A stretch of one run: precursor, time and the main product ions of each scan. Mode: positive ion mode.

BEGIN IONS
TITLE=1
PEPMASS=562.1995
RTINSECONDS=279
194.101 33
207.065 100
208.068 14
409.087 27
427.104 32
445.106 12
481.114 14
511.125 22
529.136 24
547.143 21
END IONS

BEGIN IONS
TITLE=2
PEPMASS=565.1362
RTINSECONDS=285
379.080 34
397.087 39
409.092 83
427.101 100
457.111 42
469.112 29
481.108 40
499.120 40
511.121 72
529.132 72
END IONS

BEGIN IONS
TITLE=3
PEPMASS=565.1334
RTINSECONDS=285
379.083 43
397.094 32
409.089 82
427.108 100
445.108 51
481.112 31
499.121 35
511.117 80
529.135 69
547.155 44
END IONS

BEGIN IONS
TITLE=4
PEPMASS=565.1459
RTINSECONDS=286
379.081 35
409.093 81
427.103 100
445.109 35
481.114 36
493.113 29
499.126 43
511.121 83
529.128 58
547.147 36
END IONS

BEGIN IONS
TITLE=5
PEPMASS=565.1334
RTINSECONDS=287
379.082 34
409.093 100
427.106 89
445.121 35
457.107 45
469.111 33
481.108 39
511.126 70
529.132 62
547.138 35
END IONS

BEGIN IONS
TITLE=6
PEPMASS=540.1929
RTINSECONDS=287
95.059 10
112.087 12
147.043 14
207.070 4
240.129 6
258.120 100
259.131 11
END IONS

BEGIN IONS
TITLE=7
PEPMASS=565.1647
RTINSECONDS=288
379.081 42
409.092 86
427.104 100
445.115 56
469.113 34
481.109 37
499.118 40
511.120 72
529.135 71
547.144 49
END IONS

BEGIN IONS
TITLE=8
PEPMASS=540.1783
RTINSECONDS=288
98.055 5
112.086 26
121.029 6
147.044 18
258.124 100
259.127 19
260.122 5
540.184 21
END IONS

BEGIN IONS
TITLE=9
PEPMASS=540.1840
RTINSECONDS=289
112.085 12
121.029 8
147.044 23
175.034 5
181.078 4
200.082 4
207.063 4
258.123 100
259.125 19
439.700 4
END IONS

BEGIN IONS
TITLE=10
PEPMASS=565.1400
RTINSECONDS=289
379.083 42
391.082 29
409.093 67
427.103 100
445.116 30
457.114 31
469.115 35
511.121 56
529.133 57
547.142 53
END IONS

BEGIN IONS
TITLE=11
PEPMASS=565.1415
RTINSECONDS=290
379.084 34
409.093 84
427.104 100
445.116 29
457.114 24
481.110 32
499.124 38
511.121 79
529.130 81
547.144 44
END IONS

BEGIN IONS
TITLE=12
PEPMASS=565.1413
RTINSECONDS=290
379.081 31
409.091 87
427.100 100
445.106 36
481.111 28
493.110 31
499.119 42
511.122 59
529.133 62
547.140 37
END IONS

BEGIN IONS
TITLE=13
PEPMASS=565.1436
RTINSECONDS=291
379.082 41
409.090 100
427.101 100
445.108 37
457.117 46
469.115 33
481.111 28
511.126 79
529.133 87
547.144 44
END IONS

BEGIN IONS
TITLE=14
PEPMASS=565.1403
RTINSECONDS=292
379.077 54
409.091 98
427.100 100
445.116 45
469.114 50
481.111 36
499.128 40
511.121 84
529.131 68
547.137 63
END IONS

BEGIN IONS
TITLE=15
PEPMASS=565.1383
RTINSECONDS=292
379.082 36
409.089 88
427.104 100
445.115 38
457.107 36
481.110 33
499.124 33
511.122 73
529.130 67
547.144 42
END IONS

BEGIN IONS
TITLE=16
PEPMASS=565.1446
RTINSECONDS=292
379.079 38
409.092 65
427.102 100
445.113 36
457.109 33
469.110 29
499.122 30
511.125 64
529.135 66
547.147 44
END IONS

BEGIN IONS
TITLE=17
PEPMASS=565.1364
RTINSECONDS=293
379.082 45
409.093 100
427.101 89
445.110 39
457.113 34
469.111 34
493.111 30
511.126 80
529.133 70
547.141 48
END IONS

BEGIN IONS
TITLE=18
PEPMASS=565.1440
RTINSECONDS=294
379.080 41
409.089 81
427.100 100
445.112 31
469.109 34
493.113 31
499.120 44
511.125 81
529.130 69
547.142 50
END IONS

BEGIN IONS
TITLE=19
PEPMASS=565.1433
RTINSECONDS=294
379.085 30
409.091 68
427.103 100
445.104 38
469.108 35
481.109 38
499.121 37
511.125 59
529.135 58
547.143 47
END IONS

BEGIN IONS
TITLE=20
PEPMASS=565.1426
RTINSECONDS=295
379.081 34
409.089 96
427.101 100
445.109 43
457.115 32
481.110 32
499.119 42
511.123 68
529.133 62
547.149 36
END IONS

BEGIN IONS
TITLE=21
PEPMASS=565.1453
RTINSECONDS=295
379.082 43
409.091 87
427.100 100
445.115 39
457.113 36
469.113 38
499.121 40
511.123 64
529.139 70
547.138 52
END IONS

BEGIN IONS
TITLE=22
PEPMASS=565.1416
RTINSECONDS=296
379.081 41
409.095 63
427.102 100
445.110 29
457.106 29
469.114 25
499.124 29
511.126 56
529.138 55
547.143 41
END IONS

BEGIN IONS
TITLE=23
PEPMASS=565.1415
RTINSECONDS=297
379.081 44
409.092 87
427.102 100
445.108 47
457.111 33
493.113 33
499.123 50
511.124 79
529.134 76
547.147 50
END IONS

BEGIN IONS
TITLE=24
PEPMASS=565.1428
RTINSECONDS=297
379.081 48
409.090 87
427.100 100
445.113 33
469.114 36
481.110 35
499.123 42
511.123 62
529.134 72
547.145 44
END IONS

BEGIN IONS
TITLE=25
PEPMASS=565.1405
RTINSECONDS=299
379.083 45
409.092 87
427.103 100
445.112 52
457.112 41
469.118 51
481.111 40
511.123 80
529.130 92
547.142 54
END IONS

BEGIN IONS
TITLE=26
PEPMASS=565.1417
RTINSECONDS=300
379.082 51
409.092 83
427.103 100
445.105 52
457.112 50
469.114 44
499.123 54
511.123 81
529.134 93
547.143 60
END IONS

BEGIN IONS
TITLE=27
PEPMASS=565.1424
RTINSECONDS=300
379.084 43
409.092 80
427.105 100
445.111 50
457.112 39
469.112 38
499.122 47
511.123 72
529.131 85
547.146 51
END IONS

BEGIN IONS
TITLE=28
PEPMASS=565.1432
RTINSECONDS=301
379.078 40
409.094 87
427.102 100
445.110 38
457.110 29
469.114 35
499.125 34
511.126 74
529.135 77
547.146 50
END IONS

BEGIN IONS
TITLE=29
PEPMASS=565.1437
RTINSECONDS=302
379.080 36
409.092 80
427.102 100
445.112 28
469.112 28
481.112 34
499.121 30
511.123 66
529.134 62
547.144 43
END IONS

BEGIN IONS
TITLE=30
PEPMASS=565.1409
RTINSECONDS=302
379.082 35
409.093 76
427.102 100
445.107 35
469.111 30
481.113 29
499.121 39
511.125 65
529.134 72
547.141 48
END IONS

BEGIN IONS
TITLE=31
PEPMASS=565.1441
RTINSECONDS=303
379.083 33
409.092 70
427.102 100
445.113 31
457.110 25
469.113 25
499.121 40
511.120 57
529.134 64
547.140 48
END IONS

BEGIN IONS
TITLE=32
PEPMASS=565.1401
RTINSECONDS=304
379.081 31
409.091 72
427.103 100
428.104 25
445.108 29
457.116 29
499.123 37
511.123 67
529.134 58
547.143 45
END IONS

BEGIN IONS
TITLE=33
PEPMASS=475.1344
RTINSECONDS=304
113.017 3
141.021 4
147.043 5
175.039 13
207.066 100
208.066 12
281.124 3
END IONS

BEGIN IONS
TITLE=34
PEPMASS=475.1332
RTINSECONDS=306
147.048 8
175.041 11
207.065 100
208.065 17
209.069 4
415.095 3
END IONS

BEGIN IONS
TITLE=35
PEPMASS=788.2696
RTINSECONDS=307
207.082 30
448.767 24
626.242 100
627.266 44
746.427 25
768.226 23
END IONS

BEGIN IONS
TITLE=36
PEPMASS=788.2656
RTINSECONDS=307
147.048 18
626.230 100
627.250 33
END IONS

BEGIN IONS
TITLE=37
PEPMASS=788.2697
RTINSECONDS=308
134.077 26
626.226 100
627.219 35
627.278 41
627.348 26
END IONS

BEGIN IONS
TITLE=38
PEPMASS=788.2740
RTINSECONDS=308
626.236 16
626.300 8
627.239 5
788.284 100
END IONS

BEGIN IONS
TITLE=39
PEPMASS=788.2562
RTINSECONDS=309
147.043 26
192.073 21
626.226 100
627.224 25
END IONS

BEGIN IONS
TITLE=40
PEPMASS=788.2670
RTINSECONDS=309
263.140 46
383.293 57
626.236 100
627.224 52
627.283 80
687.654 48
END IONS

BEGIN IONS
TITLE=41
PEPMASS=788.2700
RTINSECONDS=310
258.135 62
531.666 40
626.234 100
627.232 68
END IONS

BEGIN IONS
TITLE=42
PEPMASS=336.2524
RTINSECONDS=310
70.064 29
85.024 5
91.051 9
100.075 6
101.077 10
110.097 6
178.159 100
179.162 20
END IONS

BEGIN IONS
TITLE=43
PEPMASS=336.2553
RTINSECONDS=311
70.064 24
72.080 5
79.054 4
100.078 4
101.072 4
110.097 3
178.160 100
179.162 16
END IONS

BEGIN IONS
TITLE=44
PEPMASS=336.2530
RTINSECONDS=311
70.065 21
178.159 100
179.164 12
END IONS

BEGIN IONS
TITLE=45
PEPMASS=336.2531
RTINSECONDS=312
70.065 14
101.072 3
109.100 4
178.159 100
179.160 15
END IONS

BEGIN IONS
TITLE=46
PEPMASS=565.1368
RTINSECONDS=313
379.078 52
397.094 79
409.093 62
427.098 68
445.110 76
457.111 78
469.113 98
511.119 74
529.133 100
547.139 63
END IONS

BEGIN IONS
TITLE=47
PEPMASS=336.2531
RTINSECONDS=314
70.065 18
101.071 3
109.102 4
110.097 3
178.159 100
179.163 12
END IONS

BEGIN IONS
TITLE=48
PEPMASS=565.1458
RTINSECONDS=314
379.082 61
397.094 78
409.092 75
427.101 56
445.109 88
457.113 71
469.113 100
511.122 91
529.130 86
547.142 70
END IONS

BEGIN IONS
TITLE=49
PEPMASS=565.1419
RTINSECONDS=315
379.078 69
397.092 72
409.093 58
427.101 66
445.112 56
457.115 53
469.115 95
499.122 67
511.121 89
529.132 100
END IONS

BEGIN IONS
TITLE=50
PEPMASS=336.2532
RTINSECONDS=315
70.065 18
109.100 3
178.159 100
179.161 11
END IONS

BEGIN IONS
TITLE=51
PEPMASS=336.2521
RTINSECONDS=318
70.065 15
72.080 3
101.071 3
109.101 3
178.159 100
179.162 12
END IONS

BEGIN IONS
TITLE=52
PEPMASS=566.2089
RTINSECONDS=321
112.087 28
147.057 12
207.062 22
258.126 100
259.126 22
397.082 11
469.115 12
529.127 23
547.143 15
566.211 47
END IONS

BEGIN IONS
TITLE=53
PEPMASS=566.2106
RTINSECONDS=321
112.087 23
147.044 14
207.064 12
258.124 100
259.127 14
457.112 15
511.128 8
529.127 15
547.142 7
566.214 35
END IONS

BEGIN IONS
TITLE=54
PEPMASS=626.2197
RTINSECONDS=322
112.085 22
113.088 6
138.063 6
147.043 98
207.068 55
208.075 9
258.126 100
259.127 19
420.190 7
515.145 6
END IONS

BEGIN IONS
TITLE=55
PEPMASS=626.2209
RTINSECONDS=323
112.087 32
138.066 8
147.043 80
148.046 12
207.065 62
208.065 10
258.123 100
259.125 21
369.112 7
420.174 14
END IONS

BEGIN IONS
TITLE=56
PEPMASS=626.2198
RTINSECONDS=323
95.060 10
112.087 22
138.064 8
147.044 100
207.066 59
208.067 9
258.125 73
259.125 15
420.176 19
421.178 6
END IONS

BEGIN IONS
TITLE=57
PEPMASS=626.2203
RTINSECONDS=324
95.059 8
112.088 32
147.043 100
148.046 7
207.066 65
208.069 9
258.125 90
259.124 13
420.176 30
421.174 9
END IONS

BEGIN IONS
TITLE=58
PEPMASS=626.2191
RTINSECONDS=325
95.062 11
112.087 55
138.064 8
147.044 92
148.048 12
207.067 65
258.124 100
259.126 23
420.175 39
421.173 8
END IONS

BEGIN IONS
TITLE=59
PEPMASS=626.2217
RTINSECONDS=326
112.087 40
147.045 68
148.048 9
207.066 54
208.069 11
258.123 100
259.126 20
369.114 11
420.178 42
421.173 11
END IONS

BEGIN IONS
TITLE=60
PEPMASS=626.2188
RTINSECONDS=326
95.062 9
112.087 32
147.043 46
207.066 41
208.071 5
258.124 100
259.128 16
369.122 5
420.175 24
421.184 10
END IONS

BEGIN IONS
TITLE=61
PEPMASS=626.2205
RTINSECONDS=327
95.060 5
112.086 22
138.064 6
147.044 32
148.046 5
207.066 35
208.066 6
258.125 100
259.128 17
420.175 25
END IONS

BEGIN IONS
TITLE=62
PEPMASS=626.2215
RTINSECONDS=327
95.059 5
112.087 27
147.045 26
207.066 27
208.072 4
258.124 100
259.128 14
369.122 5
420.178 19
421.177 4
END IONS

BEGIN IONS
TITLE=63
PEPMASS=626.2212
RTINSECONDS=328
95.059 4
112.087 22
147.044 15
207.065 16
258.124 100
259.127 13
420.176 9
480.192 3
END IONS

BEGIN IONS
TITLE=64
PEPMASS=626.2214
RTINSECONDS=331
112.087 15
147.044 3
207.065 8
258.124 100
259.127 14
480.203 3
END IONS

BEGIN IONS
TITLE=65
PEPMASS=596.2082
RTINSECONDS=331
112.087 22
147.044 3
177.055 8
240.111 5
258.125 100
259.127 20
288.146 4
450.182 4
END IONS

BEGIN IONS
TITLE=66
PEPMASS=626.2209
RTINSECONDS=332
112.087 18
147.046 4
207.064 9
258.124 100
259.127 14
480.199 3
END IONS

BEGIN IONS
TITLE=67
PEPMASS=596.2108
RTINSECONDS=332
112.087 25
138.066 3
147.044 4
177.054 8
258.125 100
259.127 16
288.142 4
420.190 4
END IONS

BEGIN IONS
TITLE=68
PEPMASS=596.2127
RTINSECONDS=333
95.059 3
112.086 17
177.056 8
258.123 100
259.126 14
450.187 4
596.219 50
END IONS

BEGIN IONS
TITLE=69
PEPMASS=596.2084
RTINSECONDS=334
112.088 21
147.046 3
177.056 6
258.123 100
259.125 19
288.132 7
450.183 4
END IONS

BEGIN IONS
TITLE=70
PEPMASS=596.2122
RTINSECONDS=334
112.087 17
147.043 5
177.053 8
258.125 100
259.127 15
288.135 5
END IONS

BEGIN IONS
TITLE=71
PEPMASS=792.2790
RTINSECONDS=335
177.050 15
258.123 55
420.188 15
435.192 14
595.209 100
596.222 21
596.297 38
597.314 15
644.457 15
END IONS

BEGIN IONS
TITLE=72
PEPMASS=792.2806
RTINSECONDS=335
112.100 14
138.064 12
258.126 100
259.117 15
499.701 12
595.219 67
595.345 19
596.217 27
744.285 17
745.347 13
END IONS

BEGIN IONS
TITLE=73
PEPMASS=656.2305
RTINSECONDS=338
112.087 18
177.057 13
207.064 19
288.136 100
289.134 24
319.139 7
369.133 6
480.229 8
625.221 12
END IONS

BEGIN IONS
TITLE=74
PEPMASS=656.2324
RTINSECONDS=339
112.087 19
138.067 4
177.052 11
207.066 8
288.135 100
289.141 15
419.007 4
480.203 9
481.219 3
625.217 3
END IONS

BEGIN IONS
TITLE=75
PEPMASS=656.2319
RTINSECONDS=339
112.087 13
177.057 13
207.067 7
288.134 100
289.138 13
480.203 4
END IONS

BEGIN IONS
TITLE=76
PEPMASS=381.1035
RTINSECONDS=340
111.044 11
134.068 4
139.039 19
147.046 6
158.057 6
159.061 5
175.041 20
192.042 5
207.066 100
208.068 15
END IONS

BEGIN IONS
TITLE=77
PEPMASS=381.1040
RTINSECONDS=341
83.045 6
111.040 6
139.042 11
147.045 5
157.060 5
158.059 5
175.041 34
207.066 100
208.068 24
225.073 9
END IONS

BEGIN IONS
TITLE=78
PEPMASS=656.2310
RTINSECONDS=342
112.087 14
177.056 6
207.064 10
288.135 100
289.137 16
480.198 4
END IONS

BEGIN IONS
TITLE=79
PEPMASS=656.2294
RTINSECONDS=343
112.087 12
177.055 13
207.067 7
288.134 100
289.137 16
480.193 6
END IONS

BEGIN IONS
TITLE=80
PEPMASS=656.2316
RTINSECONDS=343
112.087 12
177.054 9
207.067 9
288.135 100
289.138 18
480.193 4
END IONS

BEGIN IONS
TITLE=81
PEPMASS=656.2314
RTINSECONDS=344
112.088 10
177.056 9
207.065 7
288.133 100
289.139 14
480.204 4
END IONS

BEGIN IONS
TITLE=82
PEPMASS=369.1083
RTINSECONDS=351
69.029 8
81.030 7
109.026 10
119.052 8
175.041 40
207.065 100
207.135 7
208.072 11
269.163 5
351.144 5
END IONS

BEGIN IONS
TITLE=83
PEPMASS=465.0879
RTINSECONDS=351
81.038 6
85.031 13
145.051 12
192.075 5
303.050 100
304.058 16
END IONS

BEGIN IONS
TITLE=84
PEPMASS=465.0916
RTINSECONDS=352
85.028 14
97.027 7
145.056 5
303.050 100
304.055 19
END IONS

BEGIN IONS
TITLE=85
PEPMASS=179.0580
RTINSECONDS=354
67.053 12
77.039 24
79.054 36
81.070 12
91.055 19
95.053 13
103.057 17
105.070 100
109.061 8
115.055 8
END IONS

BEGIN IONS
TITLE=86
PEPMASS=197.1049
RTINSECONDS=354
81.069 13
91.054 30
93.070 30
95.048 15
105.070 61
107.085 42
119.085 15
133.101 100
161.100 22
179.109 13
END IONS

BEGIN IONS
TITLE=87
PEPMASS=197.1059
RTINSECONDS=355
81.070 23
91.055 60
93.069 31
105.069 84
107.087 75
119.085 23
133.101 100
135.117 33
161.095 17
179.110 19
END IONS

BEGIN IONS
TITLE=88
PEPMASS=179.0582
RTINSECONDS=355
67.054 15
77.038 37
79.054 56
91.054 40
95.049 10
95.090 7
103.055 25
105.070 100
106.072 12
115.052 7
END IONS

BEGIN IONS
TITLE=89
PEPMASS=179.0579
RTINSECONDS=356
65.038 11
67.054 18
77.040 29
79.054 65
81.067 8
91.055 18
95.049 10
103.054 40
105.070 100
115.056 8
END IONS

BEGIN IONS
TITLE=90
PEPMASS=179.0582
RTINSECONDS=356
65.037 7
67.054 14
77.038 26
79.055 46
91.054 25
95.050 15
103.054 27
105.070 100
106.073 7
133.063 9
END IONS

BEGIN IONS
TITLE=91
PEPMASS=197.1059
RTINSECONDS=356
91.055 68
93.070 44
95.052 18
105.070 65
107.085 93
119.054 20
119.084 25
133.100 100
161.094 22
179.104 34
END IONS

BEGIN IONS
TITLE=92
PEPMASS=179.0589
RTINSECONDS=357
67.055 16
77.038 30
79.054 51
91.053 23
95.050 14
103.054 30
105.070 100
108.056 9
115.055 11
133.064 10
END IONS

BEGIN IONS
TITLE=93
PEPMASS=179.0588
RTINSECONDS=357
65.037 6
67.053 19
77.038 30
79.054 57
91.055 23
95.051 16
103.055 23
105.070 100
106.075 7
115.053 7
END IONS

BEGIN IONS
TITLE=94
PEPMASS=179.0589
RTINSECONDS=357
67.054 24
77.039 28
79.053 50
91.054 30
95.050 14
103.054 21
105.070 100
106.071 8
115.055 9
133.065 10
END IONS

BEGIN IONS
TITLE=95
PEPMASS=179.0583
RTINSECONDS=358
65.039 10
67.055 25
77.038 39
79.054 64
91.055 36
95.049 13
103.054 31
105.070 100
106.075 10
133.066 10
END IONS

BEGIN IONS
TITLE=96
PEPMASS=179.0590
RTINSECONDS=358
65.042 10
67.054 26
77.038 37
79.055 61
91.054 25
95.048 17
103.056 26
105.070 100
106.073 16
133.063 11
END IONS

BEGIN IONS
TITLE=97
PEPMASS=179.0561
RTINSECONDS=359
65.040 11
67.053 20
77.039 26
79.053 52
91.055 26
95.047 14
103.056 28
105.070 100
106.074 11
133.065 8
END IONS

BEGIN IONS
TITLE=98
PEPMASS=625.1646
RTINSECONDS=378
71.050 4
85.026 11
129.051 7
147.062 5
175.075 4
207.063 4
317.067 100
318.071 19
479.115 7
480.125 4
END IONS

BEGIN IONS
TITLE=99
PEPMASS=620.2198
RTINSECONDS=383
147.044 49
148.045 10
175.038 5
207.065 100
208.067 12
252.121 19
317.068 11
369.115 14
516.140 6
END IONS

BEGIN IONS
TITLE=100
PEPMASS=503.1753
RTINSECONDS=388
85.029 18
137.059 100
161.061 12
175.075 58
187.076 14
199.075 17
279.105 16
291.106 13
311.130 32
323.127 23
END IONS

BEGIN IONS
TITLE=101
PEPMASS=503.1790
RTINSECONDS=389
85.028 25
137.060 100
161.060 15
175.074 52
187.074 16
199.072 14
279.107 21
291.108 19
311.129 47
323.128 31
END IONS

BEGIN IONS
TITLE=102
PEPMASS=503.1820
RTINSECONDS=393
85.027 20
97.030 14
137.061 100
161.060 12
175.075 55
199.074 17
279.102 15
291.102 14
311.127 52
323.126 31
END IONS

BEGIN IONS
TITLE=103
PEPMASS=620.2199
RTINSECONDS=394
88.075 11
106.086 9
147.042 48
148.053 6
207.064 87
208.062 8
234.114 7
252.122 100
253.123 15
369.119 11
END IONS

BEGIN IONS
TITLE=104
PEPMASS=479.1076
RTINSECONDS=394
85.029 19
97.029 6
127.038 5
147.041 5
317.063 100
318.068 16
END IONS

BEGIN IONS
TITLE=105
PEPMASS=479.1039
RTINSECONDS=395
69.033 4
85.026 12
97.030 6
109.026 4
127.038 6
137.059 4
145.057 7
317.065 100
318.065 14
319.070 5
END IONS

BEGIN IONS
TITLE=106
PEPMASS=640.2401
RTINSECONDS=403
112.085 23
207.063 19
221.088 8
258.124 100
259.125 19
331.082 18
494.165 12
494.207 9
END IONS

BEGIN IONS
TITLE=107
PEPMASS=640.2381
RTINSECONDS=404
95.058 5
112.087 21
147.035 5
207.067 9
221.076 6
258.123 100
259.129 22
331.062 6
365.111 5
493.125 5
END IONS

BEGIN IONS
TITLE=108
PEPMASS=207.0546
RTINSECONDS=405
91.054 100
104.026 11
105.032 12
117.034 12
119.048 64
120.051 10
132.019 18
135.043 16
147.043 26
149.030 21
END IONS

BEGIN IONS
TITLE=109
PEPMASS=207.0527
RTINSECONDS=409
65.041 11
89.059 10
91.055 100
119.049 38
120.054 10
132.024 9
135.051 8
136.053 9
147.044 30
149.025 10
END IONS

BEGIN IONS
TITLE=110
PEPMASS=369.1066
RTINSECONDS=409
81.034 13
97.028 17
109.030 8
119.050 8
147.048 15
175.039 54
176.051 10
207.065 100
208.074 9
351.096 6
END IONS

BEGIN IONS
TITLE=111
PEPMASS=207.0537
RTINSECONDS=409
65.037 11
91.053 100
92.060 8
107.046 8
118.041 13
119.048 53
132.022 16
147.044 39
149.024 11
164.047 11
END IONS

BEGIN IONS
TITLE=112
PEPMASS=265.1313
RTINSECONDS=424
83.049 77
91.052 26
93.069 14
101.061 12
105.071 16
119.086 100
119.131 9
120.085 13
147.082 13
165.091 15
END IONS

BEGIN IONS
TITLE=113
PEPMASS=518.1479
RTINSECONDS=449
151.078 9
175.038 6
175.074 11
207.065 100
208.069 22
225.071 4
325.136 6
337.143 4
351.103 9
369.118 13
END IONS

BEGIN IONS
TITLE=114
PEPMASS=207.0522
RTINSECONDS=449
65.038 9
91.053 100
117.033 10
118.045 7
119.054 40
132.021 18
147.045 34
149.024 20
164.046 11
179.073 8
END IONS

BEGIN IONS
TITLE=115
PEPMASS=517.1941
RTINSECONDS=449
85.026 5
151.072 19
175.078 8
177.092 4
207.066 100
208.066 14
325.136 9
337.138 9
351.116 9
369.115 9
END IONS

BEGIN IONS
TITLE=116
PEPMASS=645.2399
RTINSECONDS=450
121.029 86
137.061 24
139.040 30
163.076 9
207.066 9
265.071 20
283.083 100
284.086 7
295.134 8
327.159 36
END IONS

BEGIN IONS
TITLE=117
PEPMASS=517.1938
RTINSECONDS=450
151.075 31
175.044 7
175.074 23
207.063 100
208.070 10
293.116 8
306.125 6
325.145 20
337.143 11
369.113 16
END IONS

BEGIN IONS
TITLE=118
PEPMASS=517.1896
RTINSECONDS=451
85.027 10
151.076 63
152.079 9
175.076 32
177.087 9
199.077 10
207.063 100
306.129 12
325.144 29
337.144 17
END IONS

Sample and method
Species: Eremophila latrobei
MS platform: micrOTOF-Q II
Study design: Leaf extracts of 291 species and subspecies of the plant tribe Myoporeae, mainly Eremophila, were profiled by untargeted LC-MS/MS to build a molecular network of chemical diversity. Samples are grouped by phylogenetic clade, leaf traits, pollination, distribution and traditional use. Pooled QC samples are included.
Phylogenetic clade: h10
Material: leaf extract
Setting: eremean
Dataset: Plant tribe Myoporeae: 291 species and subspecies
